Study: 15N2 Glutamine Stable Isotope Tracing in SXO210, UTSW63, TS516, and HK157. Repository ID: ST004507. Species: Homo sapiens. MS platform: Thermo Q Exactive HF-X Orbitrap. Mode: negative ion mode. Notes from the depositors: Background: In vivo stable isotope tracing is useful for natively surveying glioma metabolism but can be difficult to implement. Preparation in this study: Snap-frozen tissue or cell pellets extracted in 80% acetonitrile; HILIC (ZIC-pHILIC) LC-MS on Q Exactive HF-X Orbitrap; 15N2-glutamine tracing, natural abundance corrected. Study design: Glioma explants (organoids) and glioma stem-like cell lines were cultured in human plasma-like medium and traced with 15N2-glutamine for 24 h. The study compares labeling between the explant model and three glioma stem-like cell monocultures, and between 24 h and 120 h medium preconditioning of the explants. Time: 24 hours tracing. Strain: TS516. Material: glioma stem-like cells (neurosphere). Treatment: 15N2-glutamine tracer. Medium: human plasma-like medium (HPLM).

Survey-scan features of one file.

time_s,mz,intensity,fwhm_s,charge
520,408.003,4.7e4,10,-
520,142.016,4.6e4,8,-
520,145.999,4.0e4,9,-
521,237.055,2.6e5,7,-
521,197.970,1.5e5,12,-
521,265.148,1.3e5,36,-
521,341.999,1.3e5,10,-
521,382.100,1.2e5,8,-
521,357.947,9.4e4,12,-
521,139.981,8.4e4,8,-
521,213.944,5.7e4,10,-
521,444.953,5.1e4,7,-
521,78.946,4.1e4,7,-
521,406.038,4.0e4,8,-
522,115.999,5.7e5,19,-
522,360.010,2.6e5,7,-
522,320.075,1.6e5,9,-
522,253.050,1.5e5,6,-
522,134.046,1.3e5,20,-
522,116.928,1.2e5,24,-
522,182.020,8.6e4,19,-
522,199.967,6.1e4,9,-
522,204.051,5.8e4,6,-
522,175.061,5.3e4,8,-
522,259.037,3.9e4,8,-
523,282.033,5.2e5,9,-
523,183.016,3.3e5,8,-
523,128.010,1.9e5,10,-
523,154.062,1.9e5,19,-
523,242.051,1.8e5,8,-
523,300.049,1.6e5,12,-
523,262.955,1.3e5,10,-
523,274.104,1.2e5,6,-
523,208.065,1.1e5,20,-
523,143.035,1.0e5,8,-
523,220.000,9.7e4,43,-
523,233.078,8.3e4,9,-
523,327.181,6.9e4,34,-
523,212.075,5.8e4,69,-
523,438.984,5.7e4,9,-
523,186.998,5.3e4,85,-
523,165.013,5.0e4,29,-
523,93.034,4.1e4,15,-
525,366.108,6.1e5,7,-
525,125.024,4.4e5,8,-
525,359.119,3.2e5,7,-
525,221.012,2.6e5,8,-
525,99.009,2.2e5,10,-
525,134.047,1.8e5,22,-
525,207.044,1.7e5,7,-
525,205.052,1.5e5,9,-
525,175.024,1.2e5,7,-
525,201.038,1.1e5,6,-
525,266.088,9.8e4,12,-
525,284.029,9.4e4,10,-
525,223.020,9.3e4,8,-
525,316.038,9.3e4,14,-
525,167.997,8.5e4,12,-
525,265.083,7.6e4,6,-
525,97.029,6.7e4,12,-
525,343.062,6.3e4,7,-
525,225.061,6.2e4,8,-
525,445.082,5.5e4,5,-
525,278.981,4.8e4,6,-
525,177.040,4.4e4,7,-
526,261.059,5.2e5,8,-
526,395.026,9.6e4,8,-
526,271.051,9.2e4,16,-
526,159.029,9.0e4,8,-
526,171.006,8.8e4,16,-
526,277.033,8.7e4,6,-
526,344.958,5.8e4,8,-
526,167.023,5.3e4,16,-
526,283.041,5.3e4,6,-
526,478.042,5.2e4,6,-
526,137.024,5.0e4,51,-
526,78.761,4.8e4,14,-
527,179.013,1.8e5,15,-
527,71.014,1.5e5,15,-
527,328.925,1.1e5,30,-
527,163.061,1.0e5,15,-
527,85.029,9.6e4,15,-
527,517.086,8.6e4,9,-
527,229.011,8.0e4,7,-
527,359.024,7.7e4,5,-
527,253.981,7.3e4,7,-
527,337.023,7.2e4,15,-
527,193.035,7.1e4,6,-
527,136.943,6.8e4,12,-
527,397.044,6.6e4,7,-
527,385.113,6.2e4,23,-
527,376.002,5.8e4,6,-
527,96.977,5.7e4,17,-
527,437.037,5.0e4,6,-
527,89.043,4.7e4,16,-
527,214.981,4.3e4,22,-
528,174.035,8.0e5,8,-
528,179.099,2.1e5,7,-
528,224.852,1.8e5,14,-
528,74.025,1.8e5,122,-
528,315.143,1.1e5,15,-
528,175.086,9.3e4,9,-
528,242.985,8.7e4,153,-
528,227.201,8.0e4,48,-
528,122.022,7.8e4,249,-
528,185.118,6.2e4,12,-
528,360.029,5.1e4,7,-
528,87.047,5.0e4,17,-
528,72.009,4.9e4,24,-
529,156.030,5.2e5,12,-
529,293.999,4.0e5,8,-
529,278.025,3.9e5,9,-
529,256.044,2.7e5,6,-
529,393.053,2.1e5,6,-
529,431.008,1.6e5,6,-
529,512.071,1.5e5,7,-
529,558.064,1.3e5,9,-
529,309.973,8.8e4,9,-
529,315.981,7.7e4,9,-
529,231.999,7.4e4,7,-
529,272.032,4.9e4,52,-
529,85.004,4.8e4,36,-
529,116.071,4.5e4,12,-
529,127.002,4.4e4,29,-
529,77.635,4.4e4,6,-
529,145.999,4.0e4,15,-
530,112.040,5.5e5,10,-
530,115.003,5.1e5,10,-
530,175.038,3.0e5,9,-
530,211.996,2.5e5,7,-
530,387.045,2.5e5,5,-
530,415.035,1.6e5,6,-
530,409.026,1.5e5,7,-
530,120.038,1.3e5,147,-
530,534.053,8.8e4,6,-
530,278.014,7.9e4,6,-
530,446.982,7.7e4,6,-
530,199.170,7.6e4,34,-
530,269.955,6.9e4,8,-
530,528.045,6.5e4,5,-
530,542.040,6.4e4,5,-
530,174.992,6.0e4,48,-
530,558.014,5.3e4,7,-
532,261.109,2.2e5,12,-
532,520.058,1.5e5,6,-
532,337.042,8.8e4,8,-
532,168.031,7.7e4,29,-
532,132.923,6.9e4,52,-
532,323.136,6.7e4,10,-
532,440.072,6.3e4,5,-
532,385.110,5.4e4,23,-
532,273.966,5.1e4,8,-
532,162.982,4.8e4,14,-
533,131.035,6.0e5,8,1
533,345.010,3.5e5,9,-
533,168.949,1.0e5,24,-
533,309.170,5.2e4,35,-
533,148.015,4.4e4,54,-
533,115.015,4.3e4,29,-
534,243.042,6.5e5,9,1
534,360.984,1.7e5,10,-
534,174.047,1.6e5,6,-
534,427.013,9.9e4,9,-
534,283.034,7.4e4,8,-
534,273.038,7.0e4,8,-
534,101.042,4.3e4,73,-
535,259.016,3.1e5,9,-
535,442.987,1.0e5,8,-
535,299.008,5.9e4,5,-
535,134.028,5.2e4,13,-
535,344.032,4.7e4,14,-
536,167.997,5.6e5,8,-
536,401.005,2.3e5,9,-
536,467.034,1.4e5,9,-
536,483.009,7.1e4,8,-
536,325.045,6.6e4,8,-
536,405.031,6.4e4,9,-
537,376.975,1.2e5,8,-
537,233.078,9.1e4,8,-
537,392.949,6.6e4,10,-
537,112.051,4.1e4,26,-
537,168.994,4.1e4,9,-
538,302.533,8.1e5,10,2
538,356.992,5.1e5,8,1
538,203.067,3.1e5,9,-
538,613.140,2.4e5,12,1
538,374.978,2.0e5,9,-
538,159.029,1.2e5,8,-
538,390.952,1.1e5,8,-
538,147.030,9.5e4,21,-
538,378.974,7.9e4,7,-
538,308.072,5.8e4,33,-
538,323.037,5.5e4,33,-
538,382.995,4.2e4,7,-
538,341.019,4.0e4,9,-
538,748.015,4.0e4,7,-
538,280.957,3.9e4,10,-
540,87.045,7.0e5,79,-
540,628.056,5.0e5,12,1
540,644.030,2.4e5,9,1
540,666.012,1.2e5,9,-
540,382.550,1.2e5,13,2
540,650.038,1.1e5,10,-
540,324.945,6.9e4,6,-
540,246.968,5.9e4,7,-
540,260.088,5.6e4,8,-
540,401.015,5.5e4,10,-
540,96.976,4.8e4,20,-
540,155.947,4.6e4,9,-
540,710.047,4.2e4,5,-
540,339.927,4.0e4,10,-
541,210.931,2.6e5,11,-
541,406.902,2.0e5,10,-
541,146.046,1.9e5,16,-
541,340.924,1.0e5,16,-
541,351.997,7.6e4,8,-
541,319.114,7.2e4,13,-
541,154.062,6.6e4,16,-
541,276.931,5.9e4,15,-
541,259.920,5.3e4,17,-
541,254.961,4.9e4,8,-
541,299.965,4.8e4,33,-
541,394.948,4.7e4,7,-
541,451.986,4.1e4,6,-
542,208.934,6.9e5,11,-
542,194.905,3.0e5,37,-
542,232.924,2.2e5,12,-
542,336.898,1.6e5,12,1
542,173.957,1.5e5,13,-
542,220.944,1.3e5,13,-
542,232.979,1.3e5,14,-
542,193.035,1.2e5,11,-
542,174.954,1.1e5,12,-
542,209.934,6.5e4,9,-
542,119.011,5.6e4,42,-
542,292.891,5.2e4,9,-
542,217.046,4.8e4,16,-
542,425.949,4.5e4,7,-
542,177.040,4.4e4,26,-
542,230.045,4.4e4,8,-
542,286.973,4.1e4,10,-
542,159.066,3.9e4,7,-
542,286.916,3.9e4,11,-
543,115.999,8.0e5,9,-
543,156.991,6.9e5,6,-
543,154.947,4.0e5,12,-
543,369.982,3.2e5,8,1
543,258.921,2.6e5,16,-
543,385.957,1.7e5,9,-
543,347.003,1.5e5,14,-
543,134.047,1.2e5,17,-
543,286.912,8.4e4,8,-
543,235.953,8.2e4,12,-
543,335.902,6.0e4,12,-
543,356.898,5.8e4,87,-
543,204.913,5.6e4,13,-
543,302.947,5.5e4,13,-
543,302.890,5.1e4,13,-
543,216.036,3.9e4,12,-
544,467.188,6.2e4,9,-
544,236.918,6.2e4,16,-
544,369.021,6.0e4,6,-
544,467.959,5.3e4,14,-
544,362.906,4.4e4,10,-
544,178.072,4.0e4,6,-
545,347.039,4.9e5,9,-
545,219.062,2.1e5,7,-
545,348.998,7.3e4,15,-
545,246.073,6.5e4,9,-
547,251.003,4.1e5,6,-
547,328.980,3.5e5,6,-
547,145.062,8.5e4,12,-
547,103.040,7.9e4,15,-
547,188.056,6.0e4,25,-
547,173.056,5.7e4,24,-
548,129.019,3.8e5,8,-
548,327.984,1.1e5,7,-
548,250.007,9.6e4,6,-
548,442.003,9.1e4,7,-
548,190.035,7.7e4,25,-
548,406.958,5.0e4,5,-
548,234.062,5.0e4,11,-
548,237.983,4.8e4,23,-
549,448.004,2.6e5,15,-
549,229.011,1.9e5,8,-
549,427.019,1.0e5,6,-
549,289.115,9.0e4,9,-
549,276.895,8.5e4,13,-
549,141.020,7.2e4,67,-
549,213.976,6.5e4,10,-
549,583.937,6.1e4,10,-
549,358.869,6.0e4,22,-
549,400.021,5.9e4,6,-
549,110.025,5.2e4,42,-
549,119.037,4.8e4,9,-
549,308.057,4.6e4,23,-
550,176.936,6.4e5,8,-
550,236.902,4.2e5,7,-
550,314.905,2.4e5,12,-
550,232.902,2.2e5,12,-
550,362.996,1.9e5,10,-
550,545.981,1.7e5,10,-
550,503.999,1.4e5,8,-
550,198.918,1.3e5,10,-
550,247.093,9.0e4,9,-
550,420.021,8.8e4,7,-
550,273.073,7.9e4,9,-
550,215.067,7.2e4,21,-
550,339.200,6.4e4,18,-
550,318.876,6.2e4,13,-
550,173.009,6.1e4,6,-
550,280.909,5.9e4,12,-
550,551.113,5.6e4,5,-
550,358.887,5.6e4,13,-
550,292.080,5.3e4,5,-
550,361.999,4.1e4,9,-
550,197.010,4.1e4,19,-
551,336.999,7.9e5,8,1
551,252.924,7.7e5,12,-
551,356.999,5.1e5,7,-
551,312.891,3.9e5,10,-
551,378.981,3.6e5,8,-
551,314.880,3.5e5,6,-
551,137.940,3.3e5,12,-
551,414.977,2.5e5,6,-
551,265.148,2.2e5,30,-
551,416.966,2.1e5,7,-
551,277.033,1.9e5,13,-
551,318.989,1.8e5,8,-
551,294.880,1.7e5,9,-
551,311.168,1.6e5,29,1
551,336.887,1.5e5,10,-
551,394.955,1.4e5,7,-
551,463.977,1.4e5,14,-
551,112.040,1.3e5,12,-
551,352.861,1.3e5,9,-
551,196.894,1.3e5,9,-
551,519.052,1.2e5,5,-
551,200.943,1.1e5,12,-
551,235.913,1.1e5,10,-
551,296.869,1.0e5,6,-
551,398.955,9.8e4,6,-
551,253.924,9.2e4,10,-
551,260.910,9.1e4,16,-
551,333.039,8.3e4,6,-
551,170.997,7.9e4,33,-
551,476.958,7.6e4,7,-
551,98.974,7.5e4,12,-
551,514.913,7.3e4,7,-
551,154.014,7.2e4,8,-
551,567.963,7.2e4,14,-
551,313.890,6.8e4,8,-
551,498.940,6.8e4,8,-
551,390.868,6.5e4,10,-
551,541.034,6.2e4,5,-
551,156.936,6.0e4,7,-
551,396.854,5.7e4,10,-
551,372.835,5.6e4,5,-
551,172.025,5.5e4,6,-
551,314.888,5.3e4,6,-
551,236.910,5.3e4,12,-
551,412.828,5.0e4,8,-
551,440.973,4.6e4,7,-
551,374.844,4.5e4,13,-
551,199.947,4.1e4,12,-
551,412.882,3.9e4,16,-
552,216.928,5.0e5,13,-
552,341.025,2.3e5,10,-
552,325.184,2.2e5,26,1
552,330.901,1.4e5,10,-
552,155.009,9.9e4,15,-
552,175.946,9.9e4,9,-
552,139.007,9.8e4,25,-
552,267.029,8.5e4,8,-
552,220.883,8.0e4,8,-
552,118.951,7.9e4,13,-
552,411.948,7.3e4,21,-
552,561.955,7.0e4,8,-
552,297.153,6.8e4,31,-
552,379.135,6.2e4,14,-
552,209.012,6.0e4,10,-
552,238.894,6.0e4,5,-
552,298.861,5.9e4,5,-
552,372.857,5.8e4,8,-
552,359.049,5.4e4,5,-
552,464.944,4.9e4,9,-
552,274.872,4.7e4,8,-
552,319.037,4.5e4,7,-
552,190.017,4.3e4,15,-
552,237.091,3.9e4,34,-
554,178.972,6.0e5,25,-
554,96.987,1.5e5,9,-
554,285.018,1.4e5,9,-
554,338.887,8.5e4,16,-
554,96.971,8.3e4,9,-
554,259.098,8.3e4,8,-
554,330.879,6.9e4,10,-
554,197.012,6.7e4,9,-
554,278.920,6.2e4,21,-
554,218.894,6.2e4,6,-
